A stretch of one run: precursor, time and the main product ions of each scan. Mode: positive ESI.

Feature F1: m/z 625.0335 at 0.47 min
(331.9551 1.5)
(393.9709 2.7)
(455.9886 1.8)
(475.9948 2.8)
(477.9898 4.9)
(540.0066 11.7)
(541.0082 1.7)
(558.0178 3.9)
(622.0286 100.0)
(623.0320 18.8)

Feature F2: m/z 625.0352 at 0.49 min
(393.9706 2.6)
(415.9726 1.6)
(455.9875 2.3)
(475.9953 2.7)
(477.9893 4.8)
(540.0061 11.9)
(541.0092 1.7)
(558.0168 4.2)
(622.0289 100.0)
(623.0327 19.2)

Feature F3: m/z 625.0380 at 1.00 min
(393.9718 2.4)
(415.9727 1.6)
(455.9867 2.3)
(475.9925 2.6)
(477.9893 4.6)
(540.0059 12.2)
(541.0092 1.7)
(558.0178 4.1)
(622.0286 100.0)
(623.0319 18.8)

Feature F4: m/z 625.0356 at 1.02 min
(393.9723 2.5)
(413.9774 1.9)
(455.9870 2.7)
(475.9942 2.5)
(477.9897 5.0)
(540.0062 13.0)
(541.0096 1.7)
(558.0175 4.4)
(622.0288 100.0)
(623.0318 18.9)

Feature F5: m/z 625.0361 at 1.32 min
(393.9716 2.5)
(413.9780 1.9)
(415.9727 1.8)
(455.9873 2.0)
(475.9938 2.4)
(477.9900 4.9)
(540.0063 11.4)
(558.0171 3.6)
(622.0289 100.0)
(623.0320 19.4)

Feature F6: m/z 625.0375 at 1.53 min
(331.9527 1.7)
(393.9699 2.6)
(455.9874 2.3)
(475.9942 2.5)
(477.9885 4.6)
(540.0063 12.8)
(541.0093 1.9)
(558.0159 3.7)
(622.0292 100.0)
(623.0322 18.3)

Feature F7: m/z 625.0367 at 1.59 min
(331.9539 1.8)
(393.9720 2.7)
(413.9768 2.0)
(455.9866 2.3)
(475.9924 2.6)
(477.9895 4.9)
(540.0067 11.6)
(558.0181 4.5)
(622.0286 100.0)
(623.0317 19.0)

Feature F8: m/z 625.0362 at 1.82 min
(393.9697 3.0)
(413.9770 1.6)
(415.9726 1.5)
(455.9873 2.4)
(475.9940 2.7)
(477.9890 4.8)
(540.0062 11.3)
(558.0159 4.0)
(622.0286 100.0)
(623.0314 18.7)

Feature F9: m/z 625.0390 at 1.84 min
(393.9714 2.9)
(413.9767 1.7)
(455.9881 2.0)
(475.9945 2.5)
(477.9910 4.6)
(540.0059 12.2)
(541.0094 2.0)
(558.0170 3.9)
(622.0288 100.0)
(623.0319 19.6)

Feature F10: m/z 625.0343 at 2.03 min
(393.9702 2.9)
(413.9760 1.7)
(455.9881 2.2)
(475.9945 2.8)
(477.9901 4.8)
(540.0064 11.4)
(541.0093 1.9)
(558.0187 3.8)
(622.0287 100.0)
(623.0320 20.0)

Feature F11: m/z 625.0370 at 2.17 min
(393.9719 2.6)
(415.9718 1.7)
(455.9864 2.1)
(475.9938 2.7)
(477.9900 4.5)
(540.0068 12.1)
(541.0090 1.6)
(558.0168 3.8)
(622.0287 100.0)
(623.0323 19.9)

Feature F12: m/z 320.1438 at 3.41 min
(111.0808 7.0)
(121.0625 5.8)
(159.0887 5.7)
(164.0394 41.9)
(165.0489 100.0)
(166.0548 13.1)
(167.0469 6.6)
(277.1013 5.7)
(302.1314 15.1)
(303.1202 9.1)

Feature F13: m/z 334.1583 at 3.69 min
(163.0337 5.9)
(164.0398 53.6)
(165.0484 100.0)
(166.0496 9.2)
(167.0435 5.4)
(299.1211 8.1)
(316.1454 12.9)
(317.1316 32.5)
(318.1309 6.1)
(334.1574 31.9)

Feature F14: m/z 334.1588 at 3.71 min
(133.0774 3.7)
(163.0342 3.0)
(164.0406 58.9)
(165.0476 100.0)
(166.0490 13.7)
(299.1227 9.4)
(316.1508 18.6)
(317.1315 28.0)
(318.1373 7.6)
(334.1582 31.3)

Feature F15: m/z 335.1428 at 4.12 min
(131.0020 5.1)
(163.0340 4.5)
(164.0403 90.9)
(165.0472 100.0)
(166.0450 9.6)
(167.0499 5.2)
(317.1334 31.1)
(318.1367 4.3)
(333.1583 4.2)
(335.1432 49.8)

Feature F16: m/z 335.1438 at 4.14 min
(133.0762 6.6)
(163.0325 6.3)
(164.0397 78.0)
(165.0470 100.0)
(166.0471 11.1)
(259.0491 5.3)
(317.1371 15.8)
(318.1341 10.1)
(331.2219 6.2)
(335.1447 40.0)

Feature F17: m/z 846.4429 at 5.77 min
(119.0863 13.8)
(120.0898 1.5)
(135.0806 4.6)
(281.1385 3.8)
(300.1118 2.3)
(367.1477 1.9)
(415.2119 10.9)
(416.2154 3.1)
(437.1941 100.0)
(438.1985 7.5)

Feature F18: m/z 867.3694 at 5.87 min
(211.0916 5.2)
(437.1959 42.4)
(438.2032 10.6)
(453.1674 100.0)
(454.1739 22.5)
(455.1756 11.3)
(457.2130 4.5)

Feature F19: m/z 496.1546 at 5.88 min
(185.0105 5.4)
(197.0826 5.3)
(207.1019 4.5)
(237.1094 4.7)
(267.1221 6.8)
(319.2305 5.6)
(437.1939 100.0)
(438.1982 34.7)
(439.1984 10.6)
(453.1640 5.5)

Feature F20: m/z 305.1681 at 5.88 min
(139.0081 5.7)
(151.1093 5.6)
(164.0420 49.8)
(165.0498 100.0)
(166.0501 5.5)
(303.3045 20.8)
(305.1643 29.2)

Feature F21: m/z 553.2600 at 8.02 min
(123.0429 13.1)
(181.0826 5.7)
(235.0964 6.2)
(235.1301 5.6)
(267.1230 8.7)
(311.1473 5.0)
(419.1825 11.6)
(550.6250 6.7)
(551.3146 6.8)
(553.2549 100.0)

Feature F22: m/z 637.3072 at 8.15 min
(147.1185 11.9)
(337.0227 37.3)
(393.0846 32.9)
(469.1155 6.4)
(525.1761 36.1)
(526.1855 7.0)
(581.2434 100.0)
(582.2464 26.3)
(583.2526 7.1)
(637.3057 32.6)

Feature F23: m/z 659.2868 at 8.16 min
(164.0792 3.7)
(195.1068 3.3)
(223.0926 3.3)
(351.1754 3.9)
(657.3152 4.2)
(659.2891 100.0)

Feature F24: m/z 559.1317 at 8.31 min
(123.0432 10.3)
(179.0716 5.2)
(181.0833 5.4)
(197.0765 4.7)
(223.0937 6.4)
(237.1102 6.4)
(255.1182 6.5)
(295.1490 4.5)
(557.2962 5.2)
(559.1307 100.0)

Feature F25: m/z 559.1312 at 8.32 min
(123.0412 6.1)
(193.0781 3.5)
(209.0796 4.2)
(223.0978 3.7)
(225.0729 3.6)
(255.1154 3.4)
(295.1492 3.7)
(301.0603 3.7)
(557.2943 3.7)
(559.1309 100.0)

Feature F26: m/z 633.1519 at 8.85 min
(123.0415 5.8)
(193.0842 4.0)
(209.0776 5.3)
(237.1108 5.7)
(255.1209 4.8)
(271.1175 5.0)
(327.1547 3.6)
(357.0663 3.9)
(379.1817 3.7)
(633.1497 100.0)

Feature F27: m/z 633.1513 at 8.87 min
(137.0571 4.8)
(139.0744 2.5)
(193.0839 2.9)
(197.0775 3.2)
(211.0915 2.7)
(235.1279 2.7)
(295.1534 4.0)
(329.1580 3.5)
(631.3434 3.0)
(633.1495 100.0)

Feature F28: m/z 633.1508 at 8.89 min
(181.0836 3.3)
(197.0771 2.7)
(223.0673 2.8)
(237.1059 3.2)
(267.1239 2.4)
(329.1535 3.3)
(355.0668 3.3)
(357.0698 4.1)
(358.0613 2.2)
(633.1508 100.0)

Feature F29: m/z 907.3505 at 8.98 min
(237.1117 2.4)
(295.1432 1.3)
(321.1634 1.4)
(367.1721 1.2)
(465.2368 1.3)
(905.6170 1.4)
(907.3502 100.0)

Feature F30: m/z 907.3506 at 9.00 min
(137.0551 0.5)
(237.1069 0.5)
(381.1925 0.6)
(515.1996 1.2)
(887.3675 0.6)
(907.3499 100.0)

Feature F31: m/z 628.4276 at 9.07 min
(123.0425 19.3)
(137.0582 15.1)
(197.0783 9.6)
(237.1074 11.1)
(291.0914 100.0)
(292.0994 17.9)
(295.1479 12.5)
(311.1458 10.7)
(323.1525 12.0)
(325.1587 9.2)

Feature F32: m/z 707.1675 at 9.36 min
(193.0809 2.3)
(195.1001 2.7)
(197.0796 3.8)
(223.0633 3.2)
(237.1095 3.4)
(329.1544 3.7)
(355.0706 3.3)
(357.0706 3.4)
(705.3768 2.4)
(707.1663 100.0)

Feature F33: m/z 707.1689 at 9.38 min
(123.0425 5.0)
(193.0846 2.3)
(195.0981 2.8)
(211.0962 2.4)
(251.1266 2.2)
(355.0677 2.6)
(358.0722 2.2)
(361.0320 2.5)
(705.3764 2.7)
(707.1678 100.0)

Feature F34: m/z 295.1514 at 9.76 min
(123.0423 21.4)
(179.0671 100.0)
(180.0728 12.0)
(195.1001 21.9)
(196.1031 8.3)
(223.0945 8.0)
(235.0929 29.7)
(237.1095 88.8)
(238.1133 9.0)
(295.1519 25.8)

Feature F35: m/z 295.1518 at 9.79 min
(123.0423 30.7)
(125.0253 6.7)
(179.0681 92.7)
(180.0729 6.8)
(195.0981 21.0)
(235.0978 18.4)
(237.1102 100.0)
(238.1149 7.6)
(293.1343 14.7)
(295.1516 13.0)

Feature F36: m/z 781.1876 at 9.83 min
(123.0408 2.4)
(181.0848 2.8)
(195.0991 2.2)
(209.0770 2.7)
(225.0582 2.2)
(237.1109 3.8)
(355.0705 5.5)
(356.0705 2.8)
(357.0669 6.9)
(781.1874 100.0)

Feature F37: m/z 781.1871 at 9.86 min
(123.0408 5.1)
(179.0704 7.3)
(197.0813 9.4)
(237.1060 8.3)
(271.1097 5.0)
(355.0714 6.7)
(356.0665 5.7)
(439.2356 5.0)
(779.5054 5.1)
(781.1878 100.0)

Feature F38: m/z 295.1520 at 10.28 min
(123.0411 12.5)
(179.0677 99.7)
(180.0729 11.0)
(195.0985 26.2)
(235.0934 32.0)
(235.1327 7.6)
(237.1095 100.0)
(238.1138 8.9)
(293.1660 8.1)
(295.1527 17.6)

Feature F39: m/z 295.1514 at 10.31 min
(123.0411 13.5)
(179.0677 100.0)
(180.0702 11.9)
(195.0991 17.5)
(235.0939 16.6)
(237.1092 79.4)
(238.1111 15.2)
(293.1367 11.3)
(293.1669 10.0)
(295.1511 23.1)

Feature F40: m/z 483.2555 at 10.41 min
(123.0412 36.2)
(181.0825 48.2)
(193.0826 29.0)
(195.1002 42.7)
(209.0798 27.7)
(223.0945 31.8)
(237.1098 100.0)
(251.1264 29.1)
(295.1514 54.0)
(481.2703 36.2)

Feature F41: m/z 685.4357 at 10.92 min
(123.0406 3.2)
(137.0569 2.0)
(181.0838 1.9)
(197.0801 1.8)
(237.1093 5.0)
(311.1448 3.5)
(323.1455 2.2)
(385.1860 1.7)
(683.3596 1.7)
(685.4350 100.0)

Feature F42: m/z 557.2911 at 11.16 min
(123.0418 100.0)
(181.0836 56.9)
(195.0974 43.7)
(197.0785 49.0)
(237.1072 74.7)
(251.1245 32.5)
(253.1048 32.3)
(255.1205 35.2)
(295.1503 59.0)
(557.2909 44.6)

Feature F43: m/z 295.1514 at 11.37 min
(90.9768 19.1)
(123.0410 11.9)
(179.0688 76.6)
(180.0722 8.2)
(195.1002 21.2)
(235.0930 23.0)
(237.1098 100.0)
(238.1132 11.9)
(293.1337 13.4)
(295.1515 19.6)

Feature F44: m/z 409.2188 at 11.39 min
(177.0884 23.1)
(179.0670 83.9)
(195.1000 31.2)
(209.0786 23.5)
(221.1139 22.2)
(223.0930 39.9)
(237.1091 100.0)
(351.1770 41.8)
(407.2003 30.2)
(409.2190 46.0)

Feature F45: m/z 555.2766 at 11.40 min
(123.0410 100.0)
(137.0576 67.1)
(158.9650 66.0)
(181.0830 95.0)
(195.0992 93.5)
(223.0939 81.0)
(237.1089 97.9)
(295.1489 88.9)
(552.6367 69.0)
(553.2944 78.8)

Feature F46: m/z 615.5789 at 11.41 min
(123.0409 19.0)
(181.0825 15.3)
(197.0772 7.2)
(209.0777 6.9)
(237.1084 12.5)
(253.1043 6.6)
(295.1538 8.1)
(311.1472 8.7)
(613.3250 6.8)
(615.5788 100.0)

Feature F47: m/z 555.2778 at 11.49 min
(123.0422 83.2)
(137.0571 36.5)
(181.0820 67.7)
(195.0982 61.0)
(209.0808 34.6)
(237.1100 100.0)
(251.1257 39.7)
(295.1524 65.7)
(552.6355 35.4)
(553.2940 37.4)

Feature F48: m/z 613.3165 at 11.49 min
(123.0418 100.0)
(181.0851 72.6)
(195.1009 57.8)
(197.0794 66.0)
(209.0759 80.2)
(235.1292 62.0)
(237.1094 94.5)
(295.1526 90.0)
(311.1474 67.0)
(323.1488 70.5)

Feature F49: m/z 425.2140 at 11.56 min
(123.0429 44.7)
(137.0578 20.6)
(179.0673 43.8)
(193.0853 19.8)
(195.0984 33.4)
(235.1313 22.2)
(237.1093 100.0)
(238.1128 19.8)
(295.1503 37.5)
(423.2370 20.8)

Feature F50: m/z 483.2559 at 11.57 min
(123.0419 73.5)
(179.0685 33.1)
(181.0831 51.3)
(195.1005 39.3)
(223.0951 30.7)
(235.1321 36.5)
(237.1095 100.0)
(295.1510 53.7)
(481.2421 34.5)
(481.2717 30.9)

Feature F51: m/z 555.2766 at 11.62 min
(123.0426 87.9)
(179.0679 53.2)
(181.0833 49.1)
(197.0792 49.8)
(223.0918 43.9)
(237.1099 100.0)
(251.1276 50.7)
(295.1544 52.0)
(311.1480 44.9)
(553.2982 57.3)

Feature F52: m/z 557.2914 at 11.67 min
(123.0413 94.1)
(137.0565 44.8)
(177.0879 49.0)
(181.0834 100.0)
(195.0994 71.1)
(197.0798 50.5)
(235.1316 44.8)
(237.1098 65.9)
(311.1490 69.4)
(555.2802 54.6)

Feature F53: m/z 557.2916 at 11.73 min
(123.0423 100.0)
(181.0864 53.6)
(193.0832 47.8)
(195.1010 58.7)
(237.1112 88.0)
(251.1256 42.2)
(267.1191 49.0)
(295.1536 76.7)
(353.1933 47.2)
(555.2894 42.5)

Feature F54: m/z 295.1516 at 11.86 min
(90.9776 17.9)
(123.0418 17.3)
(137.0585 12.0)
(179.0681 88.0)
(195.0995 18.4)
(235.0930 22.0)
(235.1328 6.5)
(237.1093 100.0)
(293.1358 12.8)
(295.1513 20.6)

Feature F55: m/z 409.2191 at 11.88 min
(179.0681 68.5)
(179.1060 32.1)
(181.0839 24.1)
(209.0781 27.1)
(223.0950 39.0)
(237.1094 100.0)
(295.1523 23.8)
(351.1760 37.3)
(407.2021 22.2)
(409.2206 41.0)

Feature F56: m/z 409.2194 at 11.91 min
(179.0682 48.0)
(195.0989 25.8)
(221.1155 32.0)
(223.0947 31.1)
(235.1299 29.8)
(237.1099 100.0)
(295.1524 25.9)
(351.1746 41.3)
(407.2389 24.1)
(409.2191 53.8)

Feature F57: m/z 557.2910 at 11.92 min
(123.0421 100.0)
(137.0582 51.6)
(158.9645 41.7)
(181.0853 57.9)
(195.0995 45.4)
(197.0775 47.6)
(223.0951 36.3)
(237.1101 74.1)
(295.1524 58.3)
(311.1488 37.3)

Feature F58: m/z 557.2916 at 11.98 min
(123.0421 96.4)
(137.0571 47.2)
(158.9646 62.4)
(181.0820 82.3)
(195.0988 62.4)
(216.9218 56.3)
(237.1096 100.0)
(251.1262 52.1)
(311.1452 53.9)
(557.2933 58.4)

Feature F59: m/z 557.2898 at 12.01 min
(123.0433 80.3)
(181.0832 47.7)
(195.0991 56.0)
(197.0773 60.2)
(223.0969 49.9)
(237.1113 100.0)
(251.1284 70.6)
(295.1552 92.9)
(311.1477 56.8)
(555.3008 50.8)

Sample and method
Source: Ceratotherium simum simum
MS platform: maXis
Study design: Serum metabolomes of three rhinoceros species (black, greater one-horned, southern white) were profiled by untargeted LC-MS/MS. Serum was analysed undigested and after in vitro digestion, with blanks, pools and standards as controls.
Preparation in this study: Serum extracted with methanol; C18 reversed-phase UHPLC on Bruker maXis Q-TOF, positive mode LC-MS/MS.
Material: serum
Treatment: undigested
Extract: methanol
Data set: SD Zoo - Rhino serum - 2020
Repository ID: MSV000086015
